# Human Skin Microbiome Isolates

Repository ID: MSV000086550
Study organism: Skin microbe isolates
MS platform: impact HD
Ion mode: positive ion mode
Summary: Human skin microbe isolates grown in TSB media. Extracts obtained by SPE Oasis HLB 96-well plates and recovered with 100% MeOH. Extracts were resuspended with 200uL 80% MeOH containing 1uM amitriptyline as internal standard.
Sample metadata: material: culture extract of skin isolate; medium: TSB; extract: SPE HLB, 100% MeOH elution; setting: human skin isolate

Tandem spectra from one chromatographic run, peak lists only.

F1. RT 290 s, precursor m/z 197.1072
INTENSE (> 50 %) | 154.048
MODERATE (15–50 %) | 70.026,98.027,100.042,124.082,141.110,153.040,169.109,197.107
FAINT (≤ 15 %) | 72.042,123.061,137.043,151.097,155.048,180.080

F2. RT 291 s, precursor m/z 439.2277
INTENSE (> 50 %) | 280.130
MODERATE (15–50 %) | 185.049,213.045,281.133,437.189
FAINT (≤ 15 %) | 112.961,167.036,186.054,195.036,211.126,212.064,214.047,229.137,262.119

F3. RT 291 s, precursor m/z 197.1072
INTENSE (> 50 %) | 70.026,98.026,154.047
MODERATE (15–50 %) | 100.042,124.082,153.039,169.109,197.108
FAINT (≤ 15 %) | 72.042,91.020,96.046,109.054,124.991,125.040,132.930,137.050,141.111,152.081,155.048,180.078,181.052

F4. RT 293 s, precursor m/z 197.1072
INTENSE (> 50 %) | 98.026,154.048
MODERATE (15–50 %) | 70.026,124.082,169.109,197.107
FAINT (≤ 15 %) | 72.043,100.042,111.996,125.090,130.972,132.928,141.111,148.985,152.081,153.040,155.048,195.092

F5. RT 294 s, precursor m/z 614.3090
INTENSE (> 50 %) | 202.027,526.289,527.292,552.305
MODERATE (15–50 %) | 347.221,373.243,553.307,614.311
FAINT (≤ 15 %) | 70.026,130.974,189.016,197.107,201.998,203.032,211.126,277.136,284.076,348.228,360.196,374.243,391.256,435.244,460.245,528.298,554.310,611.277

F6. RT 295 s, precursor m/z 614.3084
INTENSE (> 50 %) | 202.027,526.290,552.307
MODERATE (15–50 %) | 527.297,553.310,614.307
FAINT (≤ 15 %) | 129.074,130.973,203.029,211.126,217.100,256.077,342.185,347.225,348.227,373.242,374.247,435.211,435.249,460.246,527.210,528.308,554.315,611.271,612.265,612.321

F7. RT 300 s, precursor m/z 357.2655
INTENSE (> 50 %) | 133.032,242.230
MODERATE (15–50 %) | 87.020,88.003,95.051,109.069,116.003,243.232
FAINT (≤ 15 %) | 67.016,69.989,71.047,73.985,81.032,83.049,84.049,85.066,110.071,111.083,123.087,130.972,134.037,137.106,148.987,151.122,169.048,207.188,228.124,340.239

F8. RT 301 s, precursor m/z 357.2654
INTENSE (> 50 %) | 133.032,242.231
MODERATE (15–50 %) | 87.021,95.050,116.003
FAINT (≤ 15 %) | 71.047,73.987,85.065,88.005,89.009,96.053,97.069,98.975,102.057,109.069,123.087,130.974,134.034,137.103,155.058,210.107,225.203,228.120,243.239,255.213,309.189,310.085,340.235

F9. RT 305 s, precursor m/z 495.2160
INTENSE (> 50 %) | 105.001,495.216
FAINT (≤ 15 %) | 70.027,106.005,135.049,154.991,159.093,165.046,195.065,196.066,211.060,211.124,212.060,229.144,299.149,318.118,319.090,327.169,329.184,345.181,373.173,374.180,437.178,439.153,440.150,478.214,493.199,493.278

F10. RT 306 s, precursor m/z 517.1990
INTENSE (> 50 %) | 517.200
MODERATE (15–50 %) | 515.367
FAINT (≤ 15 %) | 130.974,202.024,514.366

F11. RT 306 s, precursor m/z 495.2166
INTENSE (> 50 %) | 105.001,495.217
MODERATE (15–50 %) | 439.151
FAINT (≤ 15 %) | 77.000,95.017,95.053,106.005,121.071,148.987,155.052,195.061,211.059,212.062,327.277,373.177,374.178,379.215,419.177,422.145,440.160,478.213,493.219,493.304

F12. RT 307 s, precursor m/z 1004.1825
INTENSE (> 50 %) | 344.146
MODERATE (15–50 %) | 345.148
FAINT (≤ 15 %) | 150.979,184.083,212.082,247.087,299.120,326.134,327.120,328.119,362.088,473.198,481.179,509.170,530.213,608.236,627.252,644.260

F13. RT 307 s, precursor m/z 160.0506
INTENSE (> 50 %) | 130.036
MODERATE (15–50 %) | 117.027,132.052,143.046,160.051
FAINT (≤ 15 %) | 92.985,115.023,120.027,131.042,133.022,142.040,158.034

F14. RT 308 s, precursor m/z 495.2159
INTENSE (> 50 %) | 493.309
MODERATE (15–50 %) | 495.217
FAINT (≤ 15 %) | 105.001,211.060,373.169,439.147,440.160

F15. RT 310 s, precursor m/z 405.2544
INTENSE (> 50 %) | 405.255
FAINT (≤ 15 %) | 130.975,167.052,197.110,211.126,283.247,403.232,403.270

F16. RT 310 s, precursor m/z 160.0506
INTENSE (> 50 %) | 130.036
MODERATE (15–50 %) | 92.985,115.024,117.026,132.050,143.045,160.051
FAINT (≤ 15 %) | 82.944,130.974,131.020,131.043,142.037,146.046

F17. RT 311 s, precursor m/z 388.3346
INTENSE (> 50 %) | 132.073,283.249
MODERATE (15–50 %) | 284.253
FAINT (≤ 15 %) | 70.028,88.040,98.945,114.060,115.005,130.973,133.076,150.086,151.092,176.985,285.099,285.262,388.334

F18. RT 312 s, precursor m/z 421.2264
INTENSE (> 50 %) | 130.973,146.955,321.133,421.226
MODERATE (15–50 %) | 148.985,166.997,211.121,221.034,322.139,415.965,419.175
FAINT (≤ 15 %) | 98.942,112.959,149.993,155.054,156.050,203.020,269.921,331.939,373.967,393.956,419.263

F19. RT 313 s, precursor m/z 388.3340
INTENSE (> 50 %) | 132.074,283.249
MODERATE (15–50 %) | 284.252
FAINT (≤ 15 %) | 70.027,88.040,114.060,133.075,150.085,388.333

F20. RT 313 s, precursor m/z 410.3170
INTENSE (> 50 %) | 132.073,410.317
FAINT (≤ 15 %) | 70.028,88.041,114.060,130.972,133.076,153.077,169.106,215.119,298.165,408.246

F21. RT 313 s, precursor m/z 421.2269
INTENSE (> 50 %) | 130.973
MODERATE (15–50 %) | 112.958,146.955,148.986,167.000,221.036,321.133,419.175,421.226
FAINT (≤ 15 %) | 86.940,98.942,203.022,208.083,385.161,413.972,419.272,419.300

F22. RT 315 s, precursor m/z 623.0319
INTENSE (> 50 %) | 540.004,623.032
MODERATE (15–50 %) | 393.963,413.970,455.982,475.989,477.986,558.015
FAINT (≤ 15 %) | 269.922,289.931,291.925,331.943,333.939,351.951,415.967,457.977,541.005

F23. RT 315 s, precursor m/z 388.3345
INTENSE (> 50 %) | 132.073,283.250
MODERATE (15–50 %) | 284.252
FAINT (≤ 15 %) | 70.027,88.041,95.050,114.060,116.038,130.970,133.077,150.086,176.984,285.254,313.154,388.335

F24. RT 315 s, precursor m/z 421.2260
INTENSE (> 50 %) | 130.974
MODERATE (15–50 %) | 146.954,148.986,166.997,221.038,321.133,393.968,421.227
FAINT (≤ 15 %) | 112.959,120.052,134.970,362.259

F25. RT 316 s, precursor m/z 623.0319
INTENSE (> 50 %) | 540.004,623.031
MODERATE (15–50 %) | 393.963,455.982,475.990,477.984,558.016
FAINT (≤ 15 %) | 269.923,289.930,290.914,329.950,331.942,333.938,351.950,353.946,373.956,413.969,415.965,457.979,478.980,541.006,620.383

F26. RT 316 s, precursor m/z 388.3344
INTENSE (> 50 %) | 132.074,283.249
MODERATE (15–50 %) | 284.253
FAINT (≤ 15 %) | 70.027,71.047,88.040,114.061,130.970,133.076,150.086,223.049,225.023,262.074,281.035,299.048,300.050,388.338

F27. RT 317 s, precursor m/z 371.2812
INTENSE (> 50 %) | 133.032,256.247
MODERATE (15–50 %) | 87.020,88.004,116.003,130.973,148.987,257.250
FAINT (≤ 15 %) | 73.986,81.034,95.053,97.067,109.070,123.089,134.035,137.108,223.030,239.221,354.256

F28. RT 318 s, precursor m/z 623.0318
INTENSE (> 50 %) | 540.004,623.032
MODERATE (15–50 %) | 393.963,455.984,475.989,477.984,558.014
FAINT (≤ 15 %) | 269.921,287.934,289.929,290.914,329.946,331.943,333.939,351.950,353.946,373.956,413.969,415.965,457.977,541.004,559.017

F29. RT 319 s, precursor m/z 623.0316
INTENSE (> 50 %) | 540.003,623.031
MODERATE (15–50 %) | 393.963,413.970,455.982,475.990,477.984,558.014
FAINT (≤ 15 %) | 269.921,287.935,289.929,290.914,291.925,331.943,333.939,351.951,353.945,373.957,395.958,415.966,457.979,478.982,541.005

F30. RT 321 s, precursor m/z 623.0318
INTENSE (> 50 %) | 540.005,623.031
MODERATE (15–50 %) | 393.963,455.983,475.989,477.985,558.014
FAINT (≤ 15 %) | 125.962,287.934,289.929,290.913,291.925,329.946,331.943,333.939,351.951,353.946,373.955,391.966,395.961,413.970,415.966,457.979,541.006,559.018

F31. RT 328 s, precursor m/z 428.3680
INTENSE (> 50 %) | 309.266
MODERATE (15–50 %) | 310.271
FAINT (≤ 15 %) | 95.052,97.067,127.058,215.119,428.364

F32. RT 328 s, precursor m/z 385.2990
INTENSE (> 50 %) | 283.249
MODERATE (15–50 %) | 284.252
FAINT (≤ 15 %) | 87.020,128.080,133.032,148.992,270.264

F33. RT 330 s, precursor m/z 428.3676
INTENSE (> 50 %) | 309.267
MODERATE (15–50 %) | 310.269
FAINT (≤ 15 %) | 81.033,97.068,111.051,121.072,167.100,215.119,311.273,324.316,428.369

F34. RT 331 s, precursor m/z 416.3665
INTENSE (> 50 %) | 297.265
MODERATE (15–50 %) | 283.250,298.270
FAINT (≤ 15 %) | 284.254,299.272,416.367

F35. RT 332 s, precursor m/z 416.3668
INTENSE (> 50 %) | 283.249,297.266
MODERATE (15–50 %) | 284.252,298.270
FAINT (≤ 15 %) | 285.259,416.367

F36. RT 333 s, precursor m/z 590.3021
INTENSE (> 50 %) | 311.282
MODERATE (15–50 %) | 312.285
FAINT (≤ 15 %) | 244.067,313.292,510.339,547.277

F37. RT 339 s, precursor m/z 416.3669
INTENSE (> 50 %) | 132.073,311.282
MODERATE (15–50 %) | 312.286,416.366
FAINT (≤ 15 %) | 88.041,114.060,133.077,150.086,283.251,313.289

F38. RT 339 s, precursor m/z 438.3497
INTENSE (> 50 %) | 132.073,438.349
FAINT (≤ 15 %) | 70.027,114.059,133.077,211.123,398.230

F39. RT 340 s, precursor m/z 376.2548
INTENSE (> 50 %) | 145.074,159.092
MODERATE (15–50 %) | 86.025,119.055,185.110,376.255
FAINT (≤ 15 %) | 84.006,98.026,117.039,120.057,131.057,132.060,133.071,143.057,146.077,157.077,158.079,160.094,171.095,223.031,228.124,249.148,250.150,270.173,313.293

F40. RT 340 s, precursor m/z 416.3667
INTENSE (> 50 %) | 132.073,311.282
MODERATE (15–50 %) | 312.286,416.366
FAINT (≤ 15 %) | 88.040,114.061,133.076,150.086,283.249,297.268,313.289

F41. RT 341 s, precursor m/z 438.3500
INTENSE (> 50 %) | 132.073,438.348
FAINT (≤ 15 %) | 70.028,88.040,133.075,145.074,183.128,309.263,311.284,379.270,395.156

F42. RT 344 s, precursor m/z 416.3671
INTENSE (> 50 %) | 132.073,311.282
MODERATE (15–50 %) | 312.285,416.366
FAINT (≤ 15 %) | 70.026,88.040,114.060,133.077,150.085,313.288

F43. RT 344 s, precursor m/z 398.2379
INTENSE (> 50 %) | 398.237
FAINT (≤ 15 %) | 283.243,396.224

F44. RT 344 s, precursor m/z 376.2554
INTENSE (> 50 %) | 119.055,145.074,159.092
MODERATE (15–50 %) | 86.024,117.039,120.055,131.057,146.078
FAINT (≤ 15 %) | 91.018,98.026,104.020,118.041,130.049,143.059,157.076,160.096,166.063,171.092,185.111,204.155,270.173,376.253

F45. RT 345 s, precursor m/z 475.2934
INTENSE (> 50 %) | 251.032,307.097,363.163
MODERATE (15–50 %) | 308.099,364.166
FAINT (≤ 15 %) | 120.048,229.137,252.035,253.033,311.283,394.321,419.233

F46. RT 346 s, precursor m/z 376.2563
INTENSE (> 50 %) | 119.055,120.051,145.074
MODERATE (15–50 %) | 117.039,159.091
FAINT (≤ 15 %) | 86.026,91.020,103.021,104.030,116.030,121.051,130.973,131.055,133.074,146.077,148.984,150.035,157.074,160.092,166.062,185.112,187.129,195.098,204.159,223.031,374.296

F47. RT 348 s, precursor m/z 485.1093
INTENSE (> 50 %) | 485.106
FAINT (≤ 15 %) | 225.023

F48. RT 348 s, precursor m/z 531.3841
INTENSE (> 50 %) | 531.386
FAINT (≤ 15 %) | 110.041,127.056,155.055,229.136,302.137,528.277,529.290,529.347

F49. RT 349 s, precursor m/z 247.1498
INTENSE (> 50 %) | 124.057
MODERATE (15–50 %) | 120.050,148.059
FAINT (≤ 15 %) | 70.026,103.022,107.025,125.059,154.046,172.089

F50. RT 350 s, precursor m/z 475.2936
INTENSE (> 50 %) | 251.029,307.097,363.163
MODERATE (15–50 %) | 308.102,364.167
FAINT (≤ 15 %) | 91.020,110.041,229.136,252.034,311.281,419.231

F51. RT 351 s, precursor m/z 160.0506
INTENSE (> 50 %) | 130.036
MODERATE (15–50 %) | 132.052,143.045,160.051
FAINT (≤ 15 %) | 115.023,117.029,120.026,131.041
